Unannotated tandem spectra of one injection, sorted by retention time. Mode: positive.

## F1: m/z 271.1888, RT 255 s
tall: 271.188
medium: 98.989
short: 93.066 96.051 99.073 121.100 123.080 129.068 147.112 148.090 149.010 151.118 154.132 155.108 160.123 171.000 173.144 184.070 186.990 190.095 197.106 198.085 199.077 213.048 213.078 216.108 217.195 224.124 227.100 234.124 234.192 235.164 247.087 249.127 254.247 260.105

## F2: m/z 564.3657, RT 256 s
tall: 561.333 562.343 564.360
medium: 123.043 184.078 193.131 447.274 451.269 504.292 547.331 549.318 561.263 562.296
short: 93.070 102.067 121.105 124.082 173.124 243.156 249.118 249.137 265.140 291.152 291.189 301.846 309.211 351.092 362.195 421.171 445.249 463.269 505.269 505.307 511.267 522.314 529.266

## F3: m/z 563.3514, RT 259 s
tall: 561.338 563.357
short: 99.046 119.085 133.085 184.075 191.107 212.110 249.143 251.125 265.093 278.183 279.165 279.197 283.156 293.171 311.148 311.179 361.193 367.150 379.210 387.234 419.264 421.262 443.273 447.235 447.270 475.226 505.320 507.323 517.310 543.354 546.255 560.298 560.336 561.246

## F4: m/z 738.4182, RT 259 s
tall: 184.073
medium: 128.111 133.100 137.062 175.102 184.010 185.074 195.144 217.047 255.151 264.136 273.127 286.103 387.413 407.239 417.147 421.210 422.194 435.234 463.696 475.220 477.324 503.233 507.262 531.306 596.292 605.779 712.423 734.934 735.420 736.365 738.426
short: 242.151 303.077 325.201 535.762

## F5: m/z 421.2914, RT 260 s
tall: 419.242 419.275
medium: 361.241 362.238
short: 81.068 91.053 95.050 109.063 123.043 127.073 144.103 147.098 157.091 187.106 199.136 205.126 207.137 216.137 219.125 235.133 237.040 245.151 256.111 259.140 277.179 282.162 284.134 303.084 340.095 363.244 373.201 375.213 385.226 387.248 401.265 403.281

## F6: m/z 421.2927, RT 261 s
tall: 419.242 421.290
medium: 419.273
short: 95.086 119.088 123.040 125.065 135.078 137.055 145.048 155.084 161.095 211.090 242.133 249.146 261.140 277.181 279.122 303.124 305.177 307.151 315.171 341.203 351.186 353.289 361.233 362.235 369.244 375.247 381.168 385.185 387.176 391.740 401.215 403.247 403.283

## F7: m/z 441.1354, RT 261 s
tall: 312.125
medium: 111.080 114.102 116.085 127.077 143.063 144.079 155.104 156.010 163.105 177.057 191.132 197.129 201.055 219.118 225.047 227.147 239.138 246.139 252.165 253.051 264.162 277.217 280.140 280.159 289.159 291.686 294.111 313.122 355.244 405.272 422.236 427.246 438.264 439.230 441.139

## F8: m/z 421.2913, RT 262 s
tall: 419.278 421.292
medium: 361.233 419.238
short: 95.048 119.081 121.101 129.051 134.098 135.078 143.106 149.026 151.075 163.074 165.053 165.094 181.120 195.088 207.136 231.137 235.136 249.150 251.080 261.142 271.133 309.232 325.154 333.708 362.237 401.223 401.271 403.249 403.286 405.262 405.310 406.191

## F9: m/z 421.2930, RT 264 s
tall: 419.240 419.280 421.291
short: 81.043 95.084 105.068 123.043 123.081 131.054 133.103 139.051 176.113 179.183 201.135 215.132 233.116 237.130 243.131 249.145 250.084 263.120 292.157 303.163 306.166 325.334 330.128 331.677 341.174 344.157 361.241 376.223 387.256 401.205 403.276 405.262 419.155

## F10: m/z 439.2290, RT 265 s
tall: 439.227
medium: 285.019 294.117 312.129 436.267 437.252
short: 95.051 96.085 107.086 108.042 125.096 128.055 129.074 139.113 147.114 149.093 153.094 154.096 163.073 166.119 185.049 196.062 221.150 229.117 231.130 231.151 233.142 237.130 271.089 282.107 282.123 303.195 313.024 387.278 403.277 429.213

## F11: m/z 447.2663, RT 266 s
tall: 447.268
medium: 145.100 227.126 233.116 245.139 249.140 268.130 411.240 429.250 445.252 445.292
short: 133.090 137.999 151.128 165.088 179.102 189.129 191.114 193.127 195.178 196.100 205.088 233.089 241.148 255.118 263.073 273.176 297.200 331.144 335.182 349.234 385.220 387.185 421.174 435.765 445.214

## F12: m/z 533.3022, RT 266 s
tall: 533.303
medium: 97.064 123.079 133.084 143.108 157.083 184.073 191.107 319.146 358.162 475.270 530.356 531.288 531.332 531.375
short: 121.098 125.095 127.079 145.101 173.095 210.119 229.073 233.156 237.147 238.119 249.144 259.170 277.139 322.178 333.185 335.191 399.296 435.220 443.243 490.243 516.300

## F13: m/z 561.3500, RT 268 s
tall: 559.326
medium: 102.065 121.102 147.123 153.089 181.078 194.004 207.102 209.152 219.069 225.149 245.142 249.164 267.156 271.110 289.180 319.187 361.242 363.214 365.235 377.227 403.219 421.254 445.272 447.274 449.278 489.270 502.297 505.314 523.367 525.364 541.315 558.323
short: 151.073 320.190 541.251

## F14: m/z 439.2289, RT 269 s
tall: 439.230
medium: 423.124 436.276 437.277
short: 95.088 141.085 146.092 147.080 147.115 154.069 161.135 163.114 180.063 183.104 185.134 190.073 193.088 212.128 216.088 217.083 228.109 233.133 235.134 242.103 246.149 252.144 264.162 293.177 294.114 312.123 371.974 379.091 385.296 405.301 412.224 437.205

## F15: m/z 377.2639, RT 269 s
tall: 377.261
medium: 93.069 105.072 109.062 121.099 123.080 125.101 131.076 133.099 135.122 143.103 147.130 149.062 149.129 150.100 155.105 157.085 157.116 163.044 165.093 168.109 183.115 183.138 187.150 204.170 209.107 211.096 212.089 219.118 248.090 255.145 275.170 333.204 341.240 375.213 375.251

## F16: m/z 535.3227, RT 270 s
tall: 533.306 535.320
medium: 143.105 265.146 419.241 431.235 501.320 533.381
short: 129.088 133.102 155.112 159.072 177.090 184.080 185.098 205.172 225.118 233.106 235.117 243.175 245.067 245.138 250.147 252.158 265.097 271.126 291.158 349.194 351.213 369.209 393.223 457.260 475.268 477.277 515.344 519.331

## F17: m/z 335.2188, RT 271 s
tall: 335.218
medium: 333.206
short: 84.081 107.091 113.088 135.088 151.086 151.137 155.110 165.144 167.111 191.100 191.141 199.136 207.094 228.099 240.129 245.137 256.179 265.113 271.208 280.228 281.213 286.146 289.181 293.067 296.169 299.101 299.182 316.227 317.178 318.216 319.217 320.125 325.126 333.166

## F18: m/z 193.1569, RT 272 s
tall: 119.047 135.115 175.147
medium: 93.069 133.100 193.158
short: 81.066 107.085 120.064 136.119 141.022 146.994 151.005 176.074 176.129 176.149

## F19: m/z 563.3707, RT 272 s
tall: 561.338
medium: 363.216 447.276 560.327
short: 127.073 131.084 133.086 137.060 161.069 177.108 178.989 189.112 200.104 277.181 325.132 355.167 361.197 367.276 369.200 371.148 372.146 391.239 405.229 419.214 419.241 421.266 448.277 449.282 459.715 461.248 461.290 505.328 517.322 543.323 547.357 548.357

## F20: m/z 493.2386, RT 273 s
tall: 491.294 493.239
medium: 137.094 143.107 147.120 151.101 167.074 167.104 171.111 177.120 183.105 195.099 205.099 205.162 240.077 245.113 248.100 249.112 365.162 441.280 473.282 490.282
short: 95.049 99.079 131.086 133.088 144.068 185.106 203.134 263.201 270.134 285.214 375.206 423.248 473.327 477.276

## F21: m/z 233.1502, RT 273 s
tall: 233.149
medium: 220.118
short: 131.080 133.095 135.080 137.100 151.034 158.110 161.052 167.999 173.017 173.048 175.113 178.919 184.091 186.089 209.026 211.133 211.154 212.069 214.116 214.928 215.090 223.134 224.902

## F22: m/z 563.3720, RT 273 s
tall: 561.338
medium: 447.269
short: 89.057 137.096 143.106 157.062 173.128 184.072 199.094 223.101 223.131 227.105 247.128 251.126 263.166 324.184 343.177 359.224 361.208 361.236 371.146 387.205 403.224 403.265 421.257 422.259 445.247 463.277 479.287 503.297 505.323 525.311 547.326 560.191 560.326 561.264

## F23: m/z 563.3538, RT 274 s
tall: 561.335 563.358
short: 107.084 164.073 173.122 177.114 185.131 193.123 209.121 212.225 227.125 227.141 231.099 231.143 247.114 259.174 266.156 279.155 293.166 305.134 317.174 337.201 363.254 371.149 382.202 393.215 405.240 415.229 445.253 447.262 503.299 507.359 525.277 543.279 543.322 560.332

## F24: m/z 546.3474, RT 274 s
tall: 543.330 544.327 546.340
medium: 135.081 149.093 151.068 167.109 169.097 173.099 193.160 205.151 231.135 249.104 253.165 263.129 267.159 273.184 329.215 333.169 347.218 363.249 382.251 385.223 385.314 419.254 437.245 446.311 459.824 486.282 507.366 509.335 510.283 517.127 527.345 530.321 543.279

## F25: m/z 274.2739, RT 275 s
tall: 274.275
short: 93.067 97.102 102.094 107.087 121.100 135.118 141.085 151.044 153.130 157.097 161.135 163.114 167.000 169.121 172.074 173.027 174.985 175.067 175.088 175.107 184.070 187.150 193.156 201.165 207.052 212.075 212.984 220.122 245.055 247.047 254.156 256.266

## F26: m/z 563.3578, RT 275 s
tall: 561.341 563.356
short: 75.043 125.060 125.095 143.109 150.096 151.114 192.182 221.140 229.156 235.134 251.165 265.158 321.165 335.182 345.212 351.224 363.215 371.144 377.242 380.203 401.220 403.238 419.236 421.251 447.264 449.238 449.280 519.317 525.359 533.337 535.503 545.340 560.329 561.270

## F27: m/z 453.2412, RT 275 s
tall: 451.267
medium: 79.061 113.092 123.094 163.112 170.087 175.138 209.159 223.090 227.127 248.101 264.164 286.278 291.197 301.077 319.190 328.676 333.221 335.217 355.136 355.245 397.232 450.289
short: 96.081 102.067 107.084 188.104 191.039 209.125 224.124 228.105 249.078 255.146 307.726 401.298 406.262

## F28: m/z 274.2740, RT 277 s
tall: 274.275
short: 81.065 88.077 99.080 116.072 125.089 128.046 133.101 134.010 141.169 147.116 154.094 163.116 165.075 181.100 184.073 186.121 189.110 191.098 193.123 199.132 201.147 215.043 219.052 227.093 229.993 237.127 239.820 241.143 254.136 255.015 256.264 257.169 258.198 265.111 265.164

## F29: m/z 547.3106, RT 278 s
tall: 545.342
medium: 125.059 125.095 133.091 173.116 175.091 227.126 245.134 341.188 355.210 359.212 387.243 431.276 529.304 544.322 545.283
short: 97.102 143.065 143.104 151.070 171.101 187.150 189.086 229.118 235.159 265.175 267.153 279.163 293.210 322.182 387.199 401.211 471.256 489.258 490.366 511.292

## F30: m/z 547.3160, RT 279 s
tall: 545.346
medium: 125.094 191.109 245.143 321.202 341.208 369.234 383.196 387.193 511.285 529.298 530.309 544.339
short: 113.063 173.115 175.097 178.176 184.075 197.054 199.101 228.130 231.136 249.111 262.126 319.192 359.216 363.186 373.213 393.219 420.261 429.263 449.218 493.267 519.301 527.329 528.363
